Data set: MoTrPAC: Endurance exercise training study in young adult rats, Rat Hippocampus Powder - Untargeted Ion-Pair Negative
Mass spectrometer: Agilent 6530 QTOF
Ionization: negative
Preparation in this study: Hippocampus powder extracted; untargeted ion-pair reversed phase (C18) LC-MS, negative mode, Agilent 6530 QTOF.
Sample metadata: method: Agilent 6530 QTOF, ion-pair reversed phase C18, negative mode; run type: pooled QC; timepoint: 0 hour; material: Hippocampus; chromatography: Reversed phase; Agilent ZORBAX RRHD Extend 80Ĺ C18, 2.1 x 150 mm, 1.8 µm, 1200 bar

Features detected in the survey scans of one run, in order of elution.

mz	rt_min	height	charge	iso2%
557.250	14.94	2.1e3	-	-
1119.036	14.94	2.0e3	-	-
884.188	14.94	1.9e3	-	-
1047.467	14.94	1.6e3	1	-
1176.501	14.94	1.5e3	-	-
969.157	14.94	1.4e3	-	-
594.257	14.94	1.1e3	-	-
471.228	14.94	1.0e3	-	-
692.259	14.95	1.0e3	-	-
582.239	14.97	4.3e3	-	-
775.218	14.97	4.2e3	-	-
755.154	14.97	3.5e3	-	-
1025.488	14.97	2.4e3	1	-
1153.507	14.97	1.8e3	-	-
799.216	14.97	1.6e3	-	-
1132.438	14.97	1.2e3	-	-
648.274	14.97	1.0e3	-	-
691.247	14.99	4.0e3	-	-
582.279	15.00	5.0e3	-	-
570.286	15.00	3.2e3	-	-
766.350	15.00	1.1e3	-	-
720.423	15.02	2.5e3	-	-
1115.185	15.02	2.3e3	-	-
714.297	15.02	2.2e3	-	-
779.210	15.02	2.2e3	-	-
573.302	15.02	1.8e3	-	-
864.187	15.02	1.7e3	-	-
497.314	15.02	1.4e3	-	-
378.242	15.02	1.4e3	-	-
982.022	15.02	1.3e3	-	-
608.330	15.02	1.3e3	-	-
823.614	15.02	1.2e3	-	-
528.472	15.02	1.1e3	-	-
1185.700	15.02	1.1e3	-	-
809.598	15.04	3.6e3	-	-
341.201	15.04	2.3e3	-	-
660.347	15.04	2.1e3	-	-
1052.622	15.04	1.6e3	-	-
667.623	15.04	1.6e3	-	-
664.381	15.04	1.3e3	-	-
666.298	15.05	3.6e3	1	-
362.237	15.05	3.0e3	-	-
570.330	15.05	2.7e3	-	-
591.292	15.05	2.5e3	-	-
836.253	15.05	2.4e3	-	-
882.532	15.05	2.3e3	1	-
663.325	15.05	2.3e3	1	-
594.132	15.05	2.2e3	-	-
679.244	15.05	2.1e3	-	-
849.202	15.05	1.5e3	-	-
628.356	15.05	1.4e3	-	-
751.275	15.05	1.3e3	-	-
496.312	15.07	4.3e3	-	-
337.205	15.07	3.6e3	-	-
470.261	15.07	2.6e3	-	-
679.307	15.07	2.1e3	-	-
327.194	15.07	2.1e3	-	-
741.809	15.07	2.1e3	-	-
764.087	15.07	2.1e3	-	-
671.353	15.07	1.9e3	-	-
921.232	15.07	1.7e3	-	-
849.065	15.07	1.7e3	-	-
571.855	15.07	1.7e3	-	-
519.366	15.07	1.7e3	-	-
1184.696	15.07	1.6e3	-	-
826.787	15.07	1.6e3	-	-
425.182	15.07	1.6e3	-	-
1081.718	15.07	1.6e3	-	-
476.278	15.07	1.3e3	-	-
1104.001	15.07	1.1e3	-	-
1166.697	15.07	1.1e3	-	-
568.305	15.10	1.2e3	-	-
629.211	15.14	1.7e3	-	-
680.309	15.14	1.5e3	-	-
1033.938	15.15	2.4e3	-	-
130.936	15.15	2.1e3	-	-
694.344	15.15	1.2e3	-	-
542.268	15.15	1.0e3	-	-
59.011	15.17	4.1e3	-	-
822.566	15.17	1.4e3	-	-
112.978	15.19	1.4e3	-	-
604.362	15.22	2.4e3	-	-
971.190	15.22	1.6e3	-	-
563.273	15.24	4.9e3	1	-
673.368	15.24	4.7e3	-	-
923.246	15.24	4.3e3	1	-
525.323	15.24	3.6e3	-	-
670.394	15.24	3.3e3	-	-
1008.224	15.24	3.2e3	-	-
1093.200	15.24	2.8e3	-	-
1178.179	15.24	2.2e3	-	-
461.319	15.24	2.1e3	-	-
741.808	15.24	2.0e3	-	-
743.411	15.24	1.9e3	-	-
996.742	15.24	1.9e3	-	-
886.215	15.24	1.8e3	-	-
823.612	15.24	1.6e3	-	-
460.283	15.24	1.5e3	-	-
513.312	15.24	1.3e3	-	-
401.898	15.24	1.3e3	-	-
493.334	15.24	1.2e3	-	-
472.004	15.24	1.2e3	-	-
903.177	15.24	1.1e3	-	-
161.094	15.24	1.1e3	-	-
694.392	15.24	1.1e3	-	-
709.372	15.24	1.1e3	-	-
656.373	15.24	1.1e3	-	-
484.277	15.24	1.1e3	-	-
576.376	15.24	1.1e3	-	-
668.627	15.24	1.0e3	-	-
684.408	15.25	3.7e3	1	-
1104.682	15.25	2.8e3	-	-
723.384	15.25	1.9e3	-	-
652.384	15.25	1.7e3	1	-
720.393	15.25	1.5e3	-	-
779.408	15.25	1.5e3	-	-
610.313	15.25	1.4e3	-	-
469.029	15.25	1.1e3	-	-
613.288	15.27	2.5e3	1	-
458.350	15.27	2.5e3	-	-
798.565	15.27	2.3e3	-	-
568.324	15.27	2.2e3	-	-
1041.633	15.27	1.5e3	1	-
707.210	15.27	1.5e3	-	-
506.326	15.27	1.4e3	-	-
1126.604	15.27	1.4e3	-	-
792.187	15.27	1.4e3	-	-
734.420	15.27	1.2e3	-	-
141.017	15.27	1.1e3	-	-
1004.337	15.29	4.9e3	1	24
537.257	15.29	4.5e3	1	-
277.218	15.29	4.4e3	-	-
534.282	15.29	3.5e3	-	-
1032.591	15.29	3.1e3	1	-
622.232	15.29	2.9e3	-	-
1076.692	15.29	2.5e3	-	-
359.220	15.29	2.4e3	-	-
1019.649	15.29	2.2e3	1	42
362.194	15.29	1.9e3	-	-
1117.565	15.29	1.4e3	1	-
441.222	15.29	1.2e3	-	-
753.394	15.29	1.2e3	1	-
888.305	15.29	1.2e3	-	-
619.260	15.29	1.1e3	-	-
796.548	15.29	1.1e3	-	-
444.196	15.29	1.0e3	-	-
622.333	15.29	1.0e3	-	-
718.353	15.30	4.7e3	1	-
950.387	15.30	2.9e3	1	-
1023.645	15.30	2.7e3	1	29
312.178	15.30	2.6e3	-	-
528.474	15.30	2.3e3	1	-
644.309	15.30	2.2e3	-	-
807.511	15.30	2.1e3	1	-
1034.610	15.30	2.0e3	-	-
814.260	15.30	1.6e3	-	-
806.501	15.30	1.6e3	-	-
391.207	15.30	1.4e3	-	-
854.555	15.30	1.0e3	-	-
1134.656	15.32	4.8e3	1	28
724.302	15.32	3.9e3	1	-
540.334	15.32	3.2e3	1	-
1131.679	15.32	2.8e3	1	-
806.303	15.32	2.8e3	1	-
309.205	15.32	2.7e3	-	-
605.479	15.32	2.6e3	-	-
809.281	15.32	2.2e3	1	-
804.536	15.32	1.9e3	-	-
624.319	15.32	1.8e3	-	-
439.294	15.32	1.2e3	-	-
894.258	15.32	1.2e3	-	-
1067.648	15.34	1.7e3	1	-
608.356	15.34	1.7e3	-	-
570.336	15.34	1.4e3	-	-
351.220	15.34	1.4e3	-	-
1031.634	15.34	1.3e3	-	-
987.609	15.34	1.3e3	1	-
891.281	15.34	1.2e3	-	-
724.387	15.34	1.0e3	-	-
1030.352	15.35	3.8e3	1	30
1045.666	15.35	3.4e3	1	20
1152.163	15.35	3.2e3	1	-
572.318	15.35	3.2e3	-	-
569.341	15.35	2.8e3	-	-
461.291	15.35	2.4e3	1	-
943.583	15.35	2.4e3	1	-
1152.625	15.35	2.1e3	1	-
321.210	15.35	2.0e3	-	-
485.283	15.35	1.9e3	-	-
990.584	15.35	1.6e3	-	-
1052.335	15.35	1.5e3	1	-
982.672	15.35	1.4e3	1	-
713.401	15.35	1.3e3	-	-
820.517	15.35	1.3e3	1	-
546.298	15.35	1.2e3	-	-
143.992	15.37	4.0e3	-	-
983.210	15.37	2.8e3	-	-
946.556	15.37	2.8e3	-	-
484.365	15.37	2.7e3	-	-
803.329	15.37	1.9e3	-	-
899.556	15.37	1.8e3	1	-
699.386	15.37	1.8e3	-	-
855.532	15.37	1.8e3	1	-
950.590	15.37	1.2e3	-	-
487.339	15.37	1.2e3	-	-
891.481	15.37	1.1e3	-	-
742.271	15.37	1.0e3	-	-
556.308	15.39	2.6e3	-	-
1058.605	15.39	2.5e3	1	-
902.530	15.39	2.3e3	1	-
506.290	15.39	2.2e3	-	-
811.502	15.39	1.9e3	1	-
1143.581	15.39	1.7e3	-	-
906.560	15.39	1.7e3	-	-
727.643	15.39	1.6e3	1	-
645.275	15.39	1.5e3	-	-
912.223	15.39	1.1e3	-	-
690.397	15.39	1.1e3	-	-
682.380	15.39	1.0e3	-	-
1075.693	15.40	4.4e3	-	-
421.292	15.40	3.6e3	-	-
648.249	15.40	3.5e3	1	-
1084.621	15.40	1.9e3	1	-
733.227	15.40	1.9e3	-	-
818.204	15.40	1.6e3	-	-
730.387	15.40	1.6e3	-	-
561.303	15.40	1.5e3	-	-
903.587	15.40	1.4e3	-	-
589.389	15.40	1.4e3	-	-
683.389	15.40	1.3e3	-	-
573.320	15.40	1.3e3	-	-
1160.673	15.40	1.2e3	-	-
862.536	15.40	1.2e3	-	-
827.250	15.40	1.1e3	-	-
904.576	15.40	1.1e3	-	-
694.364	15.40	1.0e3	-	-
338.195	15.42	4.8e3	-	-
748.550	15.42	4.5e3	1	-
999.640	15.42	3.5e3	1	-
438.295	15.42	3.4e3	-	-
506.323	15.42	2.7e3	-	-
750.317	15.42	2.6e3	-	-
859.558	15.42	2.2e3	1	-
815.536	15.42	2.2e3	1	-
1101.709	15.42	1.8e3	1	-
696.382	15.42	1.6e3	-	-
395.248	15.42	1.4e3	-	-
833.522	15.42	1.3e3	-	-
903.182	15.42	1.3e3	-	-
1071.679	15.42	1.2e3	-	-
435.253	15.42	1.2e3	-	-
609.356	15.42	1.2e3	-	-
715.365	15.42	1.1e3	-	-
112.986	15.42	1.1e3	-	-
1081.696	15.42	1.1e3	-	-
988.157	15.42	1.1e3	-	-
964.520	15.42	1.1e3	-	-
700.388	15.42	1.0e3	-	-
1189.662	15.44	4.0e3	1	29
633.352	15.44	3.3e3	1	-
631.495	15.44	2.6e3	-	-
747.342	15.44	2.3e3	-	-
771.511	15.44	2.2e3	-	-
417.224	15.44	2.1e3	-	-
420.198	15.44	1.9e3	-	-
552.336	15.44	1.7e3	-	-
856.561	15.44	1.6e3	-	-
507.442	15.44	1.5e3	-	-
529.425	15.44	1.4e3	-	-
570.329	15.44	1.3e3	-	-
832.321	15.44	1.3e3	-	-
832.515	15.44	1.1e3	-	-
1008.224	15.45	4.6e3	1	-
1093.202	15.45	4.2e3	1	-
335.221	15.45	4.0e3	-	-
729.386	15.45	2.8e3	-	-
630.377	15.45	2.7e3	1	-
511.304	15.45	2.2e3	-	-
835.294	15.45	1.4e3	1	-
502.201	15.45	1.3e3	-	-
727.482	15.45	1.1e3	-	-
494.213	15.47	3.9e3	-	-
655.472	15.47	3.9e3	1	-
603.439	15.47	3.2e3	1	-
491.240	15.47	2.8e3	1	-
933.558	15.47	2.6e3	1	-
821.434	15.47	2.5e3	-	-
907.543	15.47	1.6e3	-	-
930.580	15.47	1.6e3	-	-
1178.178	15.49	3.4e3	1	-
497.187	15.49	1.8e3	-	-
576.215	15.49	1.1e3	-	-
984.151	15.50	4.4e3	1	-
769.276	15.50	3.7e3	1	-
854.253	15.50	3.1e3	1	-
681.375	15.50	1.9e3	-	-
1120.666	15.50	1.6e3	1	-
678.396	15.50	1.5e3	-	-
1109.187	15.50	1.5e3	-	-
439.277	15.50	1.4e3	-	-
483.301	15.50	1.2e3	-	-
630.307	15.50	1.1e3	-	-
681.323	15.52	2.9e3	-	-
939.231	15.52	1.6e3	-	-
1024.208	15.52	1.3e3	-	-
521.261	15.54	4.2e3	1	-
579.439	15.54	3.0e3	-	-
608.322	15.54	2.5e3	-	-
725.324	15.54	2.4e3	1	-
691.216	15.54	2.3e3	-	-
654.365	15.54	1.5e3	-	-
518.288	15.54	1.4e3	-	-
738.429	15.54	1.3e3	-	-
963.522	15.54	1.1e3	-	-
527.326	15.54	1.0e3	-	-
909.558	15.55	3.7e3	1	-
606.239	15.55	2.2e3	-	-
762.507	15.55	2.0e3	-	-
544.282	15.55	1.9e3	-	-
776.195	15.55	1.8e3	-	-
861.171	15.55	1.7e3	-	-
906.581	15.55	1.6e3	-	-
743.447	15.55	1.4e3	-	-
880.570	15.55	1.4e3	-	-
946.149	15.55	1.3e3	-	-
725.395	15.55	1.2e3	-	-
1031.128	15.55	1.0e3	-	-
1116.101	15.55	1.0e3	-	-
994.536	15.55	1.0e3	-	-
549.242	15.57	4.2e3	1	-
796.438	15.57	3.6e3	1	-
485.144	15.57	3.5e3	1	52
558.262	15.57	3.3e3	1	-
799.411	15.57	3.1e3	1	-
1040.654	15.57	2.5e3	1	-
883.542	15.57	2.3e3	1	-
447.308	15.57	2.1e3	-	-
640.169	15.57	2.0e3	-	-
793.460	15.57	2.0e3	-	-
881.413	15.57	1.8e3	-	-
726.389	15.57	1.4e3	1	-
971.866	15.57	1.4e3	1	-
643.239	15.57	1.3e3	-	-
698.390	15.57	1.3e3	-	-
968.522	15.57	1.0e3	-	-
631.257	15.59	4.2e3	-	-
555.191	15.59	3.5e3	1	-
716.235	15.59	2.9e3	-	-
558.166	15.59	2.6e3	-	-
1037.679	15.59	2.1e3	-	-
541.327	15.59	2.1e3	-	-
637.193	15.59	2.0e3	-	-
801.213	15.59	2.0e3	-	-
546.287	15.59	1.9e3	-	-
634.219	15.59	1.7e3	-	-
782.566	15.59	1.5e3	1	-
643.143	15.59	1.4e3	-	-
886.193	15.59	1.2e3	-	-
884.390	15.59	1.2e3	-	-
847.482	15.59	1.1e3	-	-
470.258	15.60	4.2e3	1	-
390.268	15.60	3.9e3	-	-
707.389	15.60	1.8e3	-	-
130.944	15.60	1.7e3	-	-
297.153	15.60	1.7e3	-	-
390.310	15.60	1.3e3	-	-
872.500	15.60	1.1e3	-	-
692.424	15.60	1.0e3	-	-
520.311	15.60	1.0e3	-	-
637.390	15.60	1.0e3	-	-
511.305	15.62	4.3e3	1	-
572.329	15.62	2.0e3	1	-
873.501	15.62	1.8e3	1	-
983.647	15.62	1.7e3	1	-
812.583	15.62	1.5e3	-	-
842.480	15.62	1.2e3	-	-
723.389	15.62	1.2e3	-	-
682.391	15.62	1.1e3	-	-
606.375	15.62	1.1e3	-	-
629.280	15.64	2.5e3	-	-
626.306	15.64	2.0e3	-	-
931.676	15.64	2.0e3	1	-
957.629	15.64	1.6e3	-	-
609.350	15.64	1.5e3	-	-
939.522	15.64	1.4e3	-	-
595.320	15.64	1.4e3	-	-
495.300	15.64	1.2e3	-	-
918.521	15.64	1.2e3	-	-
704.410	15.64	1.1e3	-	-
925.605	15.65	4.3e3	1	15
1142.120	15.65	3.9e3	1	-
764.521	15.65	3.6e3	1	-
687.458	15.65	3.6e3	1	-
690.431	15.65	3.3e3	1	-
1032.565	15.65	3.1e3	1	-
947.584	15.65	2.6e3	1	-
1117.541	15.65	2.5e3	1	-
774.565	15.65	2.2e3	-	-
525.242	15.65	1.8e3	-	-
650.367	15.65	1.3e3	-	-
